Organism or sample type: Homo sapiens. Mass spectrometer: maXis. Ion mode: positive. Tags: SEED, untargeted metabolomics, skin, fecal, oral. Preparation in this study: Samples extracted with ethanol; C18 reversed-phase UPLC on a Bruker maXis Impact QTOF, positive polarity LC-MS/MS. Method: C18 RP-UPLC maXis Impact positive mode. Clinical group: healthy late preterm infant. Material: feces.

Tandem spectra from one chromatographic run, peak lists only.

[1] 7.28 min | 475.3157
(89.061;6.0) (105.034;5.4) (133.086;3.2) (144.082;3.0) (149.062;4.0) (472.310;12.7) (472.805;8.1) (473.355;100.0) (475.317;58.6)

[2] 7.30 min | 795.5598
(133.090;1.0) (177.118;1.0) (477.243;0.7) (792.620;0.8) (793.484;0.9) (795.560;100.0)

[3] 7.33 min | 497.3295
(89.061;7.6) (105.036;5.4) (133.087;14.6) (144.077;5.7) (311.194;7.5) (329.203;6.6) (475.119;4.6) (494.320;15.8) (494.577;4.6) (494.822;24.8) (495.323;4.5) (495.817;4.8) (497.329;100.0)

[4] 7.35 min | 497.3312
(89.062;12.5) (105.034;3.5) (133.087;7.4) (144.079;4.0) (177.115;5.5) (221.141;3.2) (289.166;2.9) (311.195;4.5) (329.201;4.8) (333.197;4.0) (334.103;4.3) (459.305;4.7) (494.247;3.0) (494.316;16.4) (494.822;14.0) (495.320;5.6) (497.328;100.0)

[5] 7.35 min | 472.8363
(85.103;45.2) (89.062;100.0) (124.083;40.5) (133.089;80.0) (149.064;37.6) (177.115;85.3) (215.028;64.7) (333.195;40.0) (471.333;40.5)

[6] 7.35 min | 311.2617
(105.036;42.4) (149.062;100.0) (215.026;4.1) (311.263;12.5)

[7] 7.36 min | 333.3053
(105.036;29.8) (106.040;4.9) (149.062;100.0) (150.066;14.9) (179.004;4.1) (197.015;5.8) (215.024;9.0)

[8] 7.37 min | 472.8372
(89.063;98.8) (133.088;100.0) (144.076;44.8) (177.115;55.2) (197.018;32.7) (251.085;33.9) (311.196;38.7) (471.331;42.7)

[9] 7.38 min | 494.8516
(85.102;28.7) (89.062;100.0) (105.032;30.5) (133.088;54.4) (149.059;23.4) (177.115;40.8) (197.014;28.4) (251.087;30.2) (311.195;22.8)

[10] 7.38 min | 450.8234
(89.062;79.2) (133.089;100.0) (144.081;36.5) (149.063;60.2) (177.117;40.2) (197.016;42.7) (207.054;40.6) (215.025;47.3) (251.083;42.3) (277.103;43.1) (285.071;45.6) (407.065;70.5) (428.272;36.5)

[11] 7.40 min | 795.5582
(71.086;0.7) (89.064;0.6) (133.089;0.9) (177.115;1.0) (792.595;0.6) (795.559;100.0)

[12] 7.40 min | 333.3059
(71.088;3.1) (105.035;33.8) (149.063;100.0) (150.067;10.4) (179.003;3.8) (197.015;5.9) (215.026;11.0)
